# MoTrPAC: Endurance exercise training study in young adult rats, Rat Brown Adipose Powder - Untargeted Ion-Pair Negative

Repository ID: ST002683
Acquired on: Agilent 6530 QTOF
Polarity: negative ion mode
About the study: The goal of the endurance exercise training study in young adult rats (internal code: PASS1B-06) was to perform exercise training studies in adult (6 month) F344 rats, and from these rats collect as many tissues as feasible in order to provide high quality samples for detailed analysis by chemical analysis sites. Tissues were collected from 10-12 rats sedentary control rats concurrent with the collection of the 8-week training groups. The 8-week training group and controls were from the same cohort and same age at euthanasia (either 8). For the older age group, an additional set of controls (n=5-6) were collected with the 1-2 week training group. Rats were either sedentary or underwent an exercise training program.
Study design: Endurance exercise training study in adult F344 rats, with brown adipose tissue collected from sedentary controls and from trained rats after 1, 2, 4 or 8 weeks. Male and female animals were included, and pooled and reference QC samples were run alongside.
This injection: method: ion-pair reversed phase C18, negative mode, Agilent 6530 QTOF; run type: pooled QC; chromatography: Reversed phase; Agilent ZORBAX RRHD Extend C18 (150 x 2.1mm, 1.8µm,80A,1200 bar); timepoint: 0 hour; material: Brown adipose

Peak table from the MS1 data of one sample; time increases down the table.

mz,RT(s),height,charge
1096.999,845,3.3e3,-
1053.010,845,2.9e3,-
1151.020,845,2.9e3,1
1069.013,845,2.6e3,-
1011.008,845,2.5e3,-
938.994,845,2.5e3,-
225.919,845,2.4e3,-
1045.013,845,2.4e3,1
1112.027,845,2.4e3,-
468.268,845,2.3e3,-
1108.039,845,2.1e3,-
970.021,845,2.1e3,-
1039.197,845,2.1e3,-
131.940,845,2.0e3,-
1122.984,846,4.7e3,-
1173.012,846,3.7e3,-
1085.017,846,2.8e3,-
143.986,846,2.6e3,-
921.008,846,1.9e3,-
467.265,847,3.0e3,-
1039.181,847,2.9e3,-
928.992,847,2.1e3,-
1084.996,848,3.5e3,-
449.311,848,3.3e3,-
1066.994,848,3.3e3,-
918.986,848,2.5e3,-
972.995,848,2.4e3,-
1038.988,849,3.5e3,-
1157.003,849,3.3e3,-
1070.995,849,3.1e3,-
966.991,849,2.4e3,-
940.990,849,2.2e3,-
954.206,849,2.1e3,-
1086.995,850,3.9e3,-
1183.003,850,3.8e3,-
1193.002,850,3.6e3,-
1179.000,850,3.6e3,-
1162.999,850,3.5e3,-
1118.997,850,3.4e3,-
1165.001,850,3.4e3,-
1169.002,850,3.4e3,-
1094.998,850,3.3e3,-
1138.996,850,3.2e3,-
1050.994,850,3.1e3,-
1062.992,850,2.9e3,-
1006.993,850,2.6e3,-
920.987,850,1.9e3,-
1167.001,851,4.0e3,-
1160.997,851,3.9e3,-
1135.000,851,3.7e3,-
1098.997,851,3.6e3,-
1133.000,851,3.4e3,-
1174.999,851,3.4e3,-
1054.997,851,3.3e3,-
1181.001,851,3.3e3,-
1108.995,851,3.2e3,-
1040.991,851,3.1e3,-
1008.994,851,3.0e3,-
1030.992,851,2.9e3,-
1042.995,851,2.8e3,-
295.124,851,2.7e3,-
946.989,851,2.7e3,-
1046.001,851,2.5e3,-
970.991,851,2.4e3,-
948.991,851,2.2e3,-
906.981,851,2.2e3,-
936.008,851,1.9e3,-
1116.997,852,3.7e3,-
1126.994,852,3.6e3,-
1146.997,852,3.6e3,-
1124.993,852,3.5e3,-
1058.993,852,3.4e3,1
950.990,852,2.3e3,-
932.985,852,2.2e3,-
956.985,852,2.1e3,-
968.996,852,2.0e3,-
553.276,853,7.6e3,1
316.908,853,7.4e3,-
283.124,853,5.7e3,-
1028.991,853,3.9e3,-
1136.998,853,3.8e3,-
472.240,853,3.7e3,-
1102.996,853,3.6e3,-
1104.994,853,3.6e3,1
1082.995,853,3.4e3,-
1187.001,853,3.4e3,-
1092.997,853,3.4e3,-
1090.993,853,3.3e3,-
1078.996,853,3.2e3,-
1048.999,853,3.1e3,-
1136.020,853,3.0e3,-
1010.989,853,2.9e3,-
1014.989,853,2.9e3,-
1000.990,853,2.6e3,-
1146.017,853,2.5e3,-
399.306,853,2.3e3,-
271.215,853,2.3e3,-
936.989,853,2.2e3,-
1124.152,853,2.0e3,-
930.992,853,2.0e3,-
888.980,853,1.9e3,-
952.997,854,5.7e3,-
1158.999,854,3.9e3,-
1172.997,854,3.7e3,-
1056.992,854,3.5e3,-
1072.994,854,3.5e3,-
1050.006,854,3.3e3,-
1112.998,854,3.3e3,-
1131.000,854,3.2e3,1
1046.994,854,3.1e3,-
1020.996,854,3.1e3,-
415.334,854,3.0e3,-
969.998,854,2.9e3,-
115.917,854,2.7e3,-
988.985,854,2.6e3,-
998.991,854,2.5e3,-
992.992,854,2.5e3,-
922.989,854,1.9e3,-
293.166,854,1.8e3,-
1122.968,855,5.3e3,-
1034.002,855,3.7e3,1
1114.996,855,3.6e3,1
1072.005,855,3.4e3,-
1076.992,855,3.2e3,-
1044.992,855,3.2e3,-
1012.001,855,3.1e3,1
494.270,855,3.0e3,-
1156.016,855,2.7e3,-
954.994,855,2.3e3,-
941.999,855,2.2e3,-
924.988,855,2.0e3,-
905.997,855,1.9e3,-
887.989,855,1.9e3,1
484.256,856,4.6e3,-
1148.999,856,3.8e3,-
1184.011,856,3.7e3,1
1086.008,856,3.5e3,-
1088.993,856,3.5e3,-
1194.019,856,3.5e3,-
1142.999,856,3.4e3,-
1195.003,856,3.4e3,1
1018.008,856,3.3e3,-
1022.002,856,3.2e3,-
1026.991,856,3.1e3,-
1002.990,856,3.0e3,-
999.999,856,2.9e3,-
988.991,856,2.5e3,-
896.947,856,2.5e3,-
926.987,856,2.4e3,-
943.993,856,2.4e3,1
811.972,856,2.4e3,-
994.994,856,2.4e3,-
930.001,856,2.2e3,-
923.993,856,1.8e3,-
434.268,857,6.7e3,1
1037.985,857,6.4e3,-
295.214,857,6.4e3,1
1084.004,857,4.5e3,-
1189.001,857,4.0e3,-
1156.993,857,3.9e3,1
1128.007,857,3.9e3,-
1144.998,857,3.9e3,1
1140.996,857,3.6e3,-
1151.002,857,3.6e3,-
1108.008,857,3.5e3,-
977.999,857,3.4e3,-
1182.012,857,3.3e3,-
1042.003,857,3.3e3,-
1024.992,857,3.3e3,-
1170.010,857,3.2e3,1
1076.007,857,3.2e3,-
1152.999,857,3.2e3,1
1191.003,857,3.1e3,-
141.012,857,3.1e3,-
1114.006,857,3.0e3,-
998.001,857,3.0e3,-
1018.993,857,2.8e3,-
991.998,857,2.8e3,-
933.996,857,2.7e3,1
986.986,857,2.6e3,-
542.292,857,2.0e3,-
726.989,857,2.0e3,-
1118.007,858,3.7e3,-
1120.005,858,3.6e3,-
1082.007,858,3.6e3,-
1032.004,858,3.5e3,-
1040.003,858,3.5e3,-
1064.992,858,3.4e3,-
1020.001,858,3.2e3,-
1068.993,858,3.2e3,-
1036.994,858,2.8e3,-
978.989,858,2.6e3,-
910.971,858,2.6e3,-
960.988,858,2.3e3,-
958.992,858,2.3e3,-
545.261,858,1.9e3,-
916.989,858,1.8e3,-
456.288,859,6.9e3,1
572.288,859,5.6e3,-
1098.003,859,3.8e3,-
1144.010,859,3.6e3,-
1166.008,859,3.6e3,-
1088.004,859,3.5e3,-
1138.009,859,3.5e3,-
1054.005,859,3.5e3,-
1007.998,859,3.4e3,-
1111.001,859,3.4e3,1
1174.008,859,3.4e3,-
1036.006,859,3.3e3,-
1078.004,859,3.3e3,-
987.997,859,3.3e3,-
1044.001,859,3.2e3,-
1177.000,859,3.2e3,1
1003.996,859,3.1e3,-
1080.988,859,3.1e3,-
959.998,859,3.0e3,-
994.000,859,3.0e3,-
954.000,859,2.9e3,-
329.193,859,2.8e3,-
927.994,859,2.7e3,1
1012.983,859,2.5e3,-
947.998,859,2.4e3,-
395.131,859,2.3e3,-
962.988,859,2.3e3,-
1136.073,859,2.3e3,-
570.302,859,2.0e3,-
541.373,859,1.9e3,-
266.201,860,6.2e3,-
1092.005,860,3.8e3,-
1154.999,860,3.5e3,-
1068.007,860,3.4e3,-
1100.008,860,3.3e3,-
995.992,860,3.3e3,1
1102.008,860,3.3e3,-
1028.003,860,3.2e3,-
1136.008,860,3.1e3,-
967.994,860,2.5e3,1
972.984,860,2.2e3,-
574.287,860,1.9e3,-
1128.998,861,3.7e3,1
1026.000,861,3.7e3,-
1160.008,861,3.6e3,-
989.998,861,3.6e3,1
1104.006,861,3.4e3,-
1048.004,861,3.4e3,-
1052.004,861,3.3e3,-
1190.013,861,3.3e3,-
1162.014,861,3.3e3,-
1122.007,861,3.3e3,-
744.924,861,3.1e3,-
975.996,861,3.1e3,-
1198.012,861,3.0e3,-
984.978,861,2.9e3,-
468.265,861,2.9e3,-
498.275,861,2.7e3,-
964.987,861,2.7e3,-
1032.985,861,2.6e3,-
921.992,861,2.5e3,-
937.994,861,2.4e3,-
939.996,861,2.4e3,-
911.988,861,2.3e3,-
892.982,861,2.2e3,-
895.997,861,1.9e3,-
1150.013,862,4.1e3,-
1156.009,862,4.1e3,-
1126.009,862,3.6e3,-
1016.003,862,3.6e3,-
1030.001,862,3.5e3,-
1066.005,862,3.5e3,-
1080.006,862,3.3e3,-
1096.004,862,3.3e3,-
1009.998,862,3.3e3,-
1046.003,862,3.2e3,-
1186.016,862,3.2e3,-
985.995,862,3.0e3,-
951.998,862,2.6e3,-
573.288,862,2.5e3,-
901.991,862,2.1e3,-
931.998,862,2.1e3,-
922.005,862,1.9e3,-
930.988,862,1.9e3,-
389.294,863,6.4e3,1
520.060,863,4.5e3,-
435.086,863,4.3e3,-
1148.008,863,3.7e3,-
1056.001,863,3.7e3,-
605.033,863,3.6e3,-
1142.009,863,3.5e3,-
1180.011,863,3.3e3,-
1168.011,863,3.2e3,-
1005.996,863,3.1e3,-
307.146,863,3.1e3,-
1001.999,863,3.0e3,-
1023.997,863,2.9e3,-
774.982,863,2.9e3,-
986.007,863,2.7e3,-
945.995,863,2.5e3,-
925.996,863,2.4e3,-
859.972,863,2.4e3,-
909.994,863,2.2e3,-
556.256,863,1.9e3,-
485.258,863,1.9e3,-
567.294,864,6.6e3,1
1124.004,864,3.5e3,-
1090.004,864,3.3e3,1
397.122,864,3.2e3,-
1059.998,864,3.2e3,-
1164.010,864,3.1e3,-
1052.994,864,3.0e3,-
973.996,864,3.0e3,-
1013.999,864,2.6e3,-
915.993,864,2.4e3,-
992.994,864,2.4e3,-
309.141,865,5.5e3,1
440.141,865,5.4e3,1
1062.000,865,3.6e3,-
1176.013,865,3.5e3,-
1192.011,865,3.3e3,-
1194.008,865,3.1e3,-
881.982,865,2.2e3,1
444.388,866,5.6e3,1
447.362,866,4.2e3,-
1152.008,866,3.7e3,-
685.491,866,3.6e3,-
1094.006,866,3.5e3,-
1074.003,866,3.4e3,-
977.983,866,2.8e3,-
957.997,866,2.7e3,-
965.997,866,2.7e3,-
919.993,866,2.5e3,-
913.996,866,2.4e3,-
994.987,866,2.2e3,-
705.258,866,2.0e3,-
1188.155,866,1.8e3,-
595.290,867,7.0e3,1
1042.140,867,5.6e3,1
1127.114,867,5.0e3,1
1058.003,867,3.3e3,-
1040.000,867,3.0e3,-
648.311,867,2.9e3,-
963.996,867,2.7e3,-
365.220,867,2.7e3,-
402.281,867,2.5e3,-
573.298,867,2.3e3,-
917.996,867,2.1e3,-
702.246,868,7.8e3,1
1061.913,868,7.3e3,-
957.168,868,6.6e3,1
379.142,868,5.3e3,-
972.000,868,2.6e3,-
1062.974,868,2.3e3,-
796.491,868,2.3e3,1
962.000,868,2.3e3,-
1022.375,868,2.3e3,-
899.981,868,1.9e3,-
1140.008,869,3.6e3,-
1188.013,869,3.6e3,-
1110.009,869,3.5e3,-
1132.007,869,3.1e3,-
551.300,869,2.3e3,-
1146.887,870,5.0e3,-
472.322,870,4.2e3,-
794.925,870,3.9e3,-
1070.005,870,3.7e3,-
955.997,870,2.8e3,-
512.286,870,2.3e3,-
1057.004,870,1.9e3,-
1134.010,871,3.4e3,-
868.034,871,3.3e3,-
1064.001,871,3.3e3,-
397.134,871,3.2e3,-
1060.006,871,3.1e3,-
949.988,871,2.3e3,-
935.986,871,2.2e3,1
632.254,871,1.9e3,-
280.148,872,4.5e3,-
494.313,872,3.9e3,-
291.186,872,3.7e3,-
1124.998,872,2.3e3,-
1127.009,872,2.0e3,-
1081.682,873,7.1e3,-
1166.656,873,5.4e3,-
953.006,873,3.8e3,-
1122.972,873,3.4e3,-
1035.996,873,2.6e3,-
573.293,873,2.0e3,-
825.992,873,2.0e3,-
283.230,874,5.6e3,-
611.359,874,2.5e3,-
897.978,874,2.5e3,-
586.306,874,2.3e3,-
730.599,874,2.3e3,-
554.286,874,2.0e3,-
1012.992,874,2.0e3,-
1160.917,875,5.3e3,-
570.312,875,3.2e3,1
1075.948,876,6.2e3,1
573.359,876,2.5e3,-
1176.003,876,2.4e3,-
352.231,876,2.2e3,-
